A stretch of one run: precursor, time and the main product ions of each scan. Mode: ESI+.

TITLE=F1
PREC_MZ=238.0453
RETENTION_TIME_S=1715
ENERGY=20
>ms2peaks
45.033 ... 100
72.936 ... 31
130.922 ... 13
130.998 ... 10
164.983 ... 19
172.814 ... 5
234.121 ... 5

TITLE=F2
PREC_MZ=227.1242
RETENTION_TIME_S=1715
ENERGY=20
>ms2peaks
41.009 ... 12
45.032 ... 100
50.953 ... 12
56.904 ... 12
92.987 ... 12
184.969 ... 45
207.114 ... 12
208.951 ... 84

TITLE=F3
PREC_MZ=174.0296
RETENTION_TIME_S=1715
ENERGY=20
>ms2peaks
45.089 ... 9
55.934 ... 100
59.768 ... 9
75.476 ... 9
85.937 ... 9
89.213 ... 9
89.391 ... 9
102.732 ... 9
111.557 ... 9
140.407 ... 9
160.225 ... 9

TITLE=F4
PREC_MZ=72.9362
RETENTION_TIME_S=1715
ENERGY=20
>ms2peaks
45.627 ... 39
45.945 ... 39
50.371 ... 39
51.671 ... 39
55.931 ... 100
56.962 ... 100

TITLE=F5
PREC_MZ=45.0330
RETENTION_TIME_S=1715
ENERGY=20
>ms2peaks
41.810 ... 100

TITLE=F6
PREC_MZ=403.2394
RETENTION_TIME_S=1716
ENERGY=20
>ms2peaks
57.087 ... 16
186.136 ... 16
200.046 ... 86
210.991 ... 100
219.784 ... 16
328.701 ... 16
332.995 ... 16
359.076 ... 16
381.890 ... 16
389.371 ... 16
401.428 ... 16
403.241 ... 88

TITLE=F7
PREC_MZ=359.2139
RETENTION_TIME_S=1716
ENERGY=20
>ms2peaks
46.065 ... 100
95.026 ... 16
99.132 ... 16
121.956 ... 16
259.805 ... 16
265.895 ... 16
298.283 ... 16
299.124 ... 66
311.693 ... 16
359.210 ... 75

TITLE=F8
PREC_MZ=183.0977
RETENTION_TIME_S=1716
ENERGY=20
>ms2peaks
64.081 ... 24
67.955 ... 24
89.118 ... 24
119.937 ... 24
134.925 ... 100
168.123 ... 24
171.099 ... 24

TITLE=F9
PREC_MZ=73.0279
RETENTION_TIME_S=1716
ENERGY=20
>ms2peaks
41.132 ... 100
45.100 ... 100
50.035 ... 100
53.596 ... 100
56.837 ... 100
57.229 ... 100
63.169 ... 100

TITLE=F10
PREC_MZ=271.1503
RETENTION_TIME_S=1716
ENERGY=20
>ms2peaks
40.016 ... 19
63.089 ... 19
159.064 ... 28
166.950 ... 32
169.928 ... 77
179.917 ... 100
183.195 ... 19
209.851 ... 19
213.094 ... 79
226.964 ... 98
242.242 ... 62
254.247 ... 92

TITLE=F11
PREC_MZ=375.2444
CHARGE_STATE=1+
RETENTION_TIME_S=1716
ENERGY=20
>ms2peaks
58.031 ... 3
72.007 ... 3
212.029 ... 3
296.239 ... 3
375.246 ... 100

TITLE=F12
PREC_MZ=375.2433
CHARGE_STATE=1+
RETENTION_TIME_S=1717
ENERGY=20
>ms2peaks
57.068 ... 17
96.858 ... 14
97.082 ... 56
106.942 ... 14
167.946 ... 100
197.842 ... 14
224.827 ... 14
233.002 ... 14
236.960 ... 59
274.967 ... 14
318.736 ... 19

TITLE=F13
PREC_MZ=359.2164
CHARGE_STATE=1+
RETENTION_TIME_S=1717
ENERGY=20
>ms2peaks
152.056 ... 25
159.206 ... 25
182.972 ... 25
217.034 ... 25
265.731 ... 25
266.916 ... 25
284.941 ... 25
289.098 ... 25
335.392 ... 25
341.681 ... 25
359.216 ... 100

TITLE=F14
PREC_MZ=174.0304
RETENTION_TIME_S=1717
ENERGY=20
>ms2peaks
40.207 ... 100
46.667 ... 100
49.872 ... 100
54.050 ... 100
65.107 ... 100
81.127 ... 100
89.164 ... 100
108.926 ... 100
113.168 ... 100
116.825 ... 100
144.661 ... 100
145.174 ... 100

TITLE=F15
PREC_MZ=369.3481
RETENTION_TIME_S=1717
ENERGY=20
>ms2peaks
40.977 ... 10
61.019 ... 10
61.039 ... 100
91.872 ... 10
121.063 ... 60
127.109 ... 10
147.116 ... 52
161.134 ... 51
169.030 ... 44
180.985 ... 38
199.917 ... 10
227.853 ... 10
254.076 ... 10
259.800 ... 10
281.242 ... 53
300.909 ... 13
305.910 ... 10
323.971 ... 10
344.275 ... 10
344.923 ... 10
358.394 ... 10
369.347 ... 44

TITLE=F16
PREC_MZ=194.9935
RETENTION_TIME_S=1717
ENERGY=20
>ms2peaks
45.035 ... 100
55.055 ... 91
68.878 ... 16
80.937 ... 16
132.090 ... 16
136.904 ... 76
138.065 ... 84

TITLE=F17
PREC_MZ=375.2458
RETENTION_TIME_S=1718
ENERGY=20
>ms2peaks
43.959 ... 2
98.960 ... 2
189.888 ... 5
192.171 ... 2
209.810 ... 2
225.914 ... 2
237.946 ... 7
243.197 ... 2
244.847 ... 9
250.873 ... 9
269.978 ... 5
282.910 ... 2
299.337 ... 2
325.676 ... 2
346.349 ... 2
375.246 ... 100

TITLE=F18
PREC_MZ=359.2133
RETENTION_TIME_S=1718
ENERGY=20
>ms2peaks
60.089 ... 30
80.025 ... 30
96.015 ... 30
109.927 ... 30
133.892 ... 30
145.963 ... 30
149.903 ... 97
161.805 ... 30
181.025 ... 30
237.958 ... 73
238.950 ... 100
249.808 ... 30
250.765 ... 30
260.911 ... 30
278.208 ... 30
302.767 ... 30
305.097 ... 30
326.951 ... 30
340.384 ... 30

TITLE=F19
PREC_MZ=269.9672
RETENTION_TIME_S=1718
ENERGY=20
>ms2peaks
54.063 ... 24
62.578 ... 24
76.608 ... 24
85.386 ... 24
87.820 ... 24
95.806 ... 24
113.854 ... 24
131.643 ... 24
150.328 ... 24
150.916 ... 100
174.409 ... 24
176.136 ... 24
177.859 ... 24
256.401 ... 24
265.706 ... 24

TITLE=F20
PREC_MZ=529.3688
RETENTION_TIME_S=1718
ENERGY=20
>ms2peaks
45.035 ... 74
58.002 ... 15
155.863 ... 15
162.958 ... 15
177.111 ... 100
182.118 ... 64
235.277 ... 15
264.899 ... 46
280.041 ... 15
334.983 ... 15
340.361 ... 15
380.006 ... 15
383.396 ... 15
404.944 ... 16
422.100 ... 15
422.145 ... 15
434.873 ... 15
479.131 ... 15
491.206 ... 15
517.475 ... 15
519.813 ... 15

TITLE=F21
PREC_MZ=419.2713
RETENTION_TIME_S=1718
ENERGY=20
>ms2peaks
43.053 ... 87
80.957 ... 19
96.114 ... 19
114.039 ... 19
118.079 ... 19
130.836 ... 19
194.891 ... 19
209.105 ... 19
219.127 ... 19
271.004 ... 19
282.128 ... 19
317.760 ... 19
378.806 ... 19
401.048 ... 19
419.274 ... 100

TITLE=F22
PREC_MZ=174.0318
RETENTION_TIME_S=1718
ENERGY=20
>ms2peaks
60.984 ... 100
63.001 ... 59
72.935 ... 69
95.020 ... 15
123.104 ... 15
144.149 ... 15

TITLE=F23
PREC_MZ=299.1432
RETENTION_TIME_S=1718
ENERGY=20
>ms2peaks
45.033 ... 100
57.068 ... 75
68.028 ... 11
114.918 ... 11
127.066 ... 11
167.097 ... 11
178.188 ... 11
178.971 ... 37
212.839 ... 56

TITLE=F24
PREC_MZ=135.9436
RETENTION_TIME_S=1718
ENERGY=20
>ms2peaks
45.710 ... 32
50.763 ... 32
55.933 ... 100
68.821 ... 32
75.107 ... 32
77.126 ... 32
107.300 ... 32
117.240 ... 32
120.717 ... 32

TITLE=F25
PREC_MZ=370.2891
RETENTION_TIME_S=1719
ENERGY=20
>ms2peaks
45.033 ... 76
61.048 ... 28
72.013 ... 13
119.085 ... 100
124.065 ... 13
131.124 ... 13
162.999 ... 38
207.927 ... 61
242.271 ... 13
269.743 ... 13
309.270 ... 59
325.223 ... 13

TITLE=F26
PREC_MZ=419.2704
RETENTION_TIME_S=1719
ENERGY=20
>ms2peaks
105.866 ... 8
135.113 ... 8
138.940 ... 8
184.032 ... 8
197.909 ... 8
202.128 ... 8
250.895 ... 8
294.020 ... 8
321.966 ... 8
330.799 ... 8
335.115 ... 8
335.830 ... 25
419.269 ... 100

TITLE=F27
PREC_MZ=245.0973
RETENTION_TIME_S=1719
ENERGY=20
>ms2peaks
85.933 ... 16
163.167 ... 16
167.964 ... 100
245.096 ... 73

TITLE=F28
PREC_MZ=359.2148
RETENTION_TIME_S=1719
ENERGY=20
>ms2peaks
57.081 ... 100
62.026 ... 16
157.878 ... 16
161.182 ... 16
227.972 ... 50
245.989 ... 16
264.074 ... 50
324.818 ... 16
327.221 ... 16
341.303 ... 38

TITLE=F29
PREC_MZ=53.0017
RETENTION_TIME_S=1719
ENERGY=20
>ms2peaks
53.000 ... 100

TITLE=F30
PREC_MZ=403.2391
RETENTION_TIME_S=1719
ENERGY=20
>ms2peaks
65.996 ... 10
137.082 ... 10
200.184 ... 10
242.820 ... 24
291.347 ... 10
311.935 ... 10
319.008 ... 10
340.952 ... 28
343.217 ... 39
372.355 ... 10
403.239 ... 100

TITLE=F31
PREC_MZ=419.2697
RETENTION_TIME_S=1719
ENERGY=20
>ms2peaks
88.895 ... 15
95.953 ... 15
117.870 ... 15
155.047 ... 15
164.842 ... 15
166.071 ... 15
171.075 ... 100
196.994 ... 15
241.235 ... 15
300.742 ... 15
321.941 ... 47
330.688 ... 15
351.174 ... 15
366.952 ... 15
398.813 ... 15

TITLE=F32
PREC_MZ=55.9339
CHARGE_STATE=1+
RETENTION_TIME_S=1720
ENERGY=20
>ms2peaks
42.373 ... 100

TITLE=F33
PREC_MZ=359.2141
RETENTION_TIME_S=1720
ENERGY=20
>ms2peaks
43.990 ... 20
45.047 ... 20
54.917 ... 20
85.936 ... 20
126.161 ... 20
168.931 ... 20
188.891 ... 20
194.111 ... 20
203.184 ... 20
216.846 ... 100
243.052 ... 20
311.108 ... 20

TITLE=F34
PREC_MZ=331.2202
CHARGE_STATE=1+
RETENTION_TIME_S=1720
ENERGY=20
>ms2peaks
55.937 ... 84
69.894 ... 12
82.017 ... 12
100.893 ... 12
145.964 ... 55
166.936 ... 64
177.111 ... 12
199.162 ... 100
210.967 ... 30
218.983 ... 12
239.235 ... 61
248.238 ... 12
249.780 ... 12
270.032 ... 12
273.884 ... 27
274.014 ... 12
280.096 ... 12
284.859 ... 12
307.060 ... 12
314.082 ... 28
331.224 ... 76

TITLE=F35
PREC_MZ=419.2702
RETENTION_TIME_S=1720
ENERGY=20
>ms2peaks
69.936 ... 9
157.097 ... 9
205.124 ... 9
233.934 ... 41
243.918 ... 9
244.783 ... 9
354.404 ... 9
399.114 ... 9
409.047 ... 9
419.268 ... 100

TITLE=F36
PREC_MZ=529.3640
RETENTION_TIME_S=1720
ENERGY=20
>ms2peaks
55.026 ... 19
56.072 ... 19
71.909 ... 19
73.027 ... 100
79.024 ... 19
89.891 ... 19
104.113 ... 19
119.083 ... 71
119.844 ... 19
194.900 ... 19
264.830 ... 19
275.849 ... 19
276.844 ... 92
290.749 ... 19
291.227 ... 96
298.961 ... 83
327.238 ... 19
335.052 ... 19
348.974 ... 19
353.310 ... 19
355.307 ... 19
360.889 ... 19
406.920 ... 69
407.469 ... 19
411.272 ... 19
436.493 ... 19
442.319 ... 88
512.984 ... 19

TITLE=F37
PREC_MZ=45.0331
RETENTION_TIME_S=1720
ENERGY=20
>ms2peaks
42.989 ... 100

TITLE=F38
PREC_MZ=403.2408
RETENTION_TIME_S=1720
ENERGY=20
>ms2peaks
128.873 ... 12
143.985 ... 12
175.159 ... 12
222.744 ... 12
295.893 ... 12
311.291 ... 46
327.235 ... 12
332.961 ... 12
350.991 ... 12
366.765 ... 12
385.399 ... 12
403.242 ... 100

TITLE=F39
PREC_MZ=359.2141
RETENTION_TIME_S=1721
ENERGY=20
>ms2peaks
57.069 ... 83
114.156 ... 22
145.128 ... 22
166.931 ... 100
242.879 ... 22
325.790 ... 22

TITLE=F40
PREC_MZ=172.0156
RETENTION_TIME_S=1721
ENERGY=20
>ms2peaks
49.775 ... 100
57.878 ... 100
66.028 ... 100
81.271 ... 100
97.804 ... 100
115.426 ... 100
132.321 ... 100
151.015 ... 100
155.043 ... 100

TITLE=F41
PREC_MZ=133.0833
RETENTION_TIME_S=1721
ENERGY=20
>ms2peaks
41.027 ... 100
52.618 ... 20
76.565 ... 20
84.725 ... 20
122.446 ... 20

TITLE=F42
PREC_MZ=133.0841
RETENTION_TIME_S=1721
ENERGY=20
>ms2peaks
42.176 ... 13
43.692 ... 13
45.033 ... 100
51.592 ... 13
85.281 ... 13
91.138 ... 13
114.976 ... 13
128.454 ... 13
131.381 ... 13

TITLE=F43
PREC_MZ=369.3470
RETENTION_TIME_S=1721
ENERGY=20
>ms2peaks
61.036 ... 13
92.021 ... 13
128.912 ... 13
133.082 ... 55
135.819 ... 13
171.116 ... 100
180.007 ... 13
180.890 ... 13
276.999 ... 13
309.793 ... 13
327.881 ... 13
344.275 ... 13
353.264 ... 14
364.787 ... 13
369.345 ... 30

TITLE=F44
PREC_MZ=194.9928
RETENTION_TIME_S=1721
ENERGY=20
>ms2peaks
83.048 ... 100
127.166 ... 30
139.018 ... 30
183.909 ... 77

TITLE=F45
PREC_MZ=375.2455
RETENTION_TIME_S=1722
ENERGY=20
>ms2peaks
60.040 ... 4
95.069 ... 4
112.914 ... 4
133.073 ... 4
134.963 ... 12
143.168 ... 4
154.975 ... 4
167.114 ... 4
189.088 ... 17
253.890 ... 13
357.838 ... 4
375.245 ... 100

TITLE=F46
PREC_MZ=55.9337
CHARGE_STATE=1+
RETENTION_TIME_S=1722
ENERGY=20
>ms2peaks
42.871 ... 100
43.286 ... 100
50.202 ... 100

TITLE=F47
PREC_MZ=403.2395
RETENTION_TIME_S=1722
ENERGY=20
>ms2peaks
64.889 ... 7
78.088 ... 7
149.030 ... 7
150.124 ... 7
170.836 ... 7
203.233 ... 7
236.900 ... 7
286.919 ... 34
311.249 ... 7
338.933 ... 7
360.098 ... 22
386.356 ... 7
403.239 ... 100

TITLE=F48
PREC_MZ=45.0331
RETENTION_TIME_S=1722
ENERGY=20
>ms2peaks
43.018 ... 100

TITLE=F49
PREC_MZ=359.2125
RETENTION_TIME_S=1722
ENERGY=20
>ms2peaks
72.955 ... 21
81.890 ... 21
124.069 ... 21
176.925 ... 81
183.102 ... 100
221.872 ... 21
259.294 ... 21
280.907 ... 70
311.760 ... 21
334.877 ... 21

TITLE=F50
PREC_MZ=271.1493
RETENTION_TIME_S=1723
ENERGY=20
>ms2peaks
41.067 ... 14
57.069 ... 70
58.926 ... 14
81.916 ... 14
102.946 ... 84
104.079 ... 100
168.135 ... 14
173.865 ... 14
180.913 ... 42
214.172 ... 14
242.245 ... 58
251.837 ... 14
254.245 ... 78

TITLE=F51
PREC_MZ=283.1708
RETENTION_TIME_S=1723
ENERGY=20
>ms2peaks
45.033 ... 100
51.303 ... 6
52.901 ... 6
55.054 ... 30
58.063 ... 22
66.366 ... 6
73.026 ... 16
75.595 ... 6
83.085 ... 32
92.037 ... 6
103.703 ... 6
115.980 ... 6
133.365 ... 6
142.119 ... 35
146.815 ... 6
146.862 ... 6
158.828 ... 6
158.955 ... 6
163.015 ... 24
186.342 ... 6
233.960 ... 25

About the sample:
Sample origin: Homo sapiens
Instrument: Bruker TIMS tof MS
Material: urine
Extract: untreated raw urine
Sample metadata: factor: Metabolite peak Area; chromatography: Reversed phase; Bruker Intensity Solo 1.8 C18-2 (2.1 × 100 mm 1.8 μm 90 Å); sample source: Urine
Study: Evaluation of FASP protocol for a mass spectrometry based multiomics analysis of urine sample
